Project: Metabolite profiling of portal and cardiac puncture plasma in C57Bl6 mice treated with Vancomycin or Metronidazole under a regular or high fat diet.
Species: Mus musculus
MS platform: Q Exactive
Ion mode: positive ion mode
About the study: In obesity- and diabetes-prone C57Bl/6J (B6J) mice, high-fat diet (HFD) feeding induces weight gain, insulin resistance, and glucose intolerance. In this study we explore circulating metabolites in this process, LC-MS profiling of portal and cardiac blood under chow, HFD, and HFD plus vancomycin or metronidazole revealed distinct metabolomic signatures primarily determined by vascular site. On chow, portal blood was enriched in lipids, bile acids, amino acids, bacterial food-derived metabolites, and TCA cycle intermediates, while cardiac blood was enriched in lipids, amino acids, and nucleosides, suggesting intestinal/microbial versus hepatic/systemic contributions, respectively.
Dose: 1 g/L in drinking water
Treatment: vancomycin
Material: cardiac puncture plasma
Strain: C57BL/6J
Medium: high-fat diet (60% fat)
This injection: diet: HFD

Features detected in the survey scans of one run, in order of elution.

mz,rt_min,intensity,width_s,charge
102.127,11.99,2.3e6,2,-
102.127,12.02,2.4e6,2,-
128.070,12.13,1.7e5,14,-
75.099,12.13,3.7e5,1,-
128.070,12.23,1.7e5,3,-
118.064,12.23,1.9e5,36,-
102.127,12.24,2.5e6,7,-
128.070,12.25,1.8e5,1,-
126.054,12.26,2.1e5,20,-
75.099,12.27,5.2e5,3,-
171.148,12.29,5.4e5,42,-
144.981,12.30,3.4e5,231,-
102.127,12.31,2.6e6,6,-
128.070,12.35,1.8e5,9,-
102.127,12.38,2.3e6,1,-
102.127,12.40,2.3e6,3,-
141.958,12.43,4.6e5,29,1
75.099,12.45,4.4e5,4,-
102.127,12.55,2.4e6,7,-
75.099,12.55,4.4e5,8,-
126.054,12.57,2.0e5,7,-
102.127,12.58,2.3e6,1,-
84.959,12.58,1.8e5,76,-
102.127,12.60,2.5e6,2,-
125.986,12.60,8.0e5,2,-
214.080,12.62,1.8e5,69,-
125.985,12.63,7.5e5,2,-
102.127,12.66,2.4e6,7,-
75.099,12.68,4.2e5,4,-
128.070,12.68,1.7e5,9,-
75.099,12.71,4.1e5,4,-
126.054,12.74,2.1e5,10,-
102.127,12.77,2.3e6,3,-
171.148,12.79,5.5e5,42,-
75.099,12.80,4.2e5,2,-
75.100,12.84,3.9e5,1,-
279.684,12.90,3.4e5,8,-
125.985,12.91,8.1e5,30,-
102.127,12.96,2.4e6,12,-
100.075,12.96,1.9e5,154,-
128.070,12.96,1.7e5,12,1
75.099,13.00,4.3e5,3,-
102.127,13.00,2.3e6,2,-
141.958,13.02,5.8e5,15,-
171.148,13.09,5.1e5,4,-
163.132,13.11,7.1e5,80,-
102.127,13.12,2.4e6,7,-
102.127,13.15,2.3e6,2,-
125.986,13.17,7.1e5,2,-
125.985,13.22,6.8e5,4,-
102.127,13.25,2.4e6,2,-
128.070,13.25,1.8e5,2,-
125.985,13.31,7.3e5,8,-
163.132,13.31,7.1e5,12,-
102.127,13.34,2.4e6,17,-
163.132,13.41,6.9e5,10,-
125.985,13.45,7.4e5,20,-
171.148,13.45,5.2e5,18,-
79.021,13.49,3.1e6,2,-
75.099,13.49,4.1e5,1,-
118.064,13.49,1.9e5,108,-
128.070,13.50,1.7e5,12,-
126.054,13.53,2.2e5,46,-
102.127,13.62,2.3e6,5,-
79.021,13.66,3.1e6,3,-
75.099,13.66,4.2e5,5,-
128.070,13.68,1.7e5,6,-
102.127,13.69,2.3e6,1,-
126.054,13.71,2.2e5,16,-
125.985,13.72,6.9e5,1,-
102.127,13.75,2.2e6,1,-
102.127,13.79,2.3e6,3,-
79.021,13.82,3.1e6,1,-
79.021,13.83,3.0e6,2,-
129.101,13.84,3.3e5,7,-
125.985,13.85,7.2e5,10,-
141.958,13.85,6.7e5,20,-
79.021,13.85,3.1e6,3,-
171.148,13.89,5.3e5,85,-
125.986,13.90,7.1e5,2,-
79.021,13.93,3.1e6,5,-
102.127,13.93,2.3e6,5,-
75.099,13.93,4.0e5,3,-
128.070,13.94,1.8e5,11,-
141.958,13.98,5.3e5,2,-
102.127,13.99,2.3e6,7,-
79.021,14.02,3.1e6,3,-
75.099,14.07,4.2e5,4,-
102.127,14.10,2.2e6,2,-
79.021,14.11,2.9e6,2,-
100.075,14.11,1.9e5,91,-
79.021,14.15,2.9e6,2,-
126.054,14.15,2.2e5,17,1
163.132,14.15,7.0e5,41,-
79.021,14.16,2.7e6,1,-
79.021,14.23,3.0e6,1,-
79.021,14.25,3.0e6,2,-
102.127,14.25,2.3e6,11,-
128.070,14.25,1.8e5,17,-
79.021,14.30,3.0e6,4,-
79.021,14.33,2.7e6,2,-
126.054,14.36,2.1e5,12,-
79.021,14.37,2.9e6,1,-
102.127,14.37,2.4e6,6,-
125.985,14.37,7.3e5,8,-
182.984,14.42,1.4e6,243,1
141.958,14.42,6.8e5,8,-
75.099,14.43,4.2e5,2,-
75.099,14.46,4.3e5,3,-
102.127,14.47,2.3e6,5,-
79.021,14.47,2.9e6,1,-
75.099,14.48,4.0e5,1,-
75.099,14.49,3.9e5,1,1
126.054,14.51,2.3e5,2,-
128.070,14.52,1.7e5,5,-
214.077,14.54,1.8e5,239,-
79.021,14.55,2.8e6,1,-
102.127,14.55,2.3e6,4,-
125.986,14.55,7.0e5,3,-
75.099,14.55,3.9e5,1,-
79.021,14.56,2.7e6,2,-
126.054,14.56,1.9e5,4,-
128.070,14.60,1.8e5,11,-
126.054,14.61,2.1e5,6,-
79.021,14.62,2.7e6,3,-
102.127,14.63,2.3e6,8,-
79.021,14.67,2.7e6,3,-
126.054,14.70,2.0e5,5,-
79.021,14.71,2.3e6,1,-
158.026,14.73,1.3e6,266,-
79.021,14.74,2.6e6,1,-
102.127,14.74,2.2e6,1,-
102.127,14.76,2.3e6,2,-
79.021,14.78,2.8e6,2,-
102.127,14.79,2.1e6,1,-
75.099,14.80,4.0e5,6,-
79.021,14.84,2.6e6,3,-
102.127,14.87,2.1e6,1,-
163.132,14.88,7.0e5,58,-
79.021,14.92,2.6e6,1,-
128.070,14.94,1.7e5,2,1
79.021,14.96,2.7e6,6,-
171.185,14.96,3.7e5,113,-
125.985,14.97,7.6e5,33,-
75.099,14.97,4.3e5,11,-
171.148,14.99,5.1e5,19,-
79.021,15.06,2.5e6,2,-
79.021,15.09,2.3e6,2,-
79.021,15.13,2.6e6,2,-
102.127,15.15,2.2e6,5,-
75.099,15.19,4.0e5,3,-
118.064,15.19,1.8e5,48,-
125.985,15.20,7.3e5,9,-
102.127,15.20,2.3e6,4,-
75.099,15.20,3.7e5,2,-
79.021,15.22,2.6e6,2,-
171.148,15.22,4.8e5,2,-
206.151,15.22,8.9e5,13,-
206.653,15.25,1.9e5,12,-
79.021,15.25,2.5e6,1,-
75.099,15.25,4.1e5,8,-
102.127,15.29,2.2e6,3,-
79.021,15.30,2.4e6,3,-
102.127,15.32,2.1e6,3,-
125.985,15.35,7.1e5,6,-
79.021,15.35,2.4e6,1,-
163.132,15.36,7.0e5,16,-
79.021,15.37,2.5e6,3,-
102.127,15.38,2.2e6,3,-
79.021,15.38,2.4e6,1,-
171.148,15.41,4.9e5,17,-
125.986,15.43,6.8e5,2,-
75.099,15.44,3.8e5,2,-
128.070,15.45,1.7e5,2,-
102.127,15.47,2.1e6,2,-
79.021,15.48,2.7e6,3,-
125.985,15.52,7.2e5,5,-
79.021,15.52,2.3e6,1,-
79.021,15.53,2.4e6,2,-
171.148,15.54,4.9e5,2,-
102.127,15.56,2.1e6,1,-
126.054,15.58,2.1e5,7,-
75.099,15.60,3.8e5,2,1
79.021,15.61,2.4e6,3,-
126.054,15.61,1.9e5,1,-
100.075,15.61,1.8e5,38,-
102.127,15.61,2.2e6,3,-
102.127,15.63,2.2e6,2,-
79.021,15.66,2.5e6,3,-
163.132,15.66,7.1e5,19,-
102.127,15.67,2.3e6,6,-
79.021,15.69,2.5e6,2,-
75.100,15.69,4.1e5,1,-
126.054,15.69,2.2e5,14,-
125.986,15.71,6.2e5,1,-
79.021,15.71,2.3e6,1,-
125.985,15.74,7.0e5,4,-
79.021,15.75,2.2e6,1,-
102.127,15.78,2.1e6,1,-
75.099,15.78,4.3e5,10,-
79.021,15.80,2.3e6,2,-
125.985,15.81,6.7e5,3,-
79.021,15.82,2.2e6,1,-
79.021,15.84,2.4e6,3,-
102.127,15.84,2.3e6,5,-
125.985,15.84,7.2e5,6,-
126.054,15.87,1.9e5,3,-
79.021,15.89,2.4e6,2,-
79.021,15.90,2.3e6,1,-
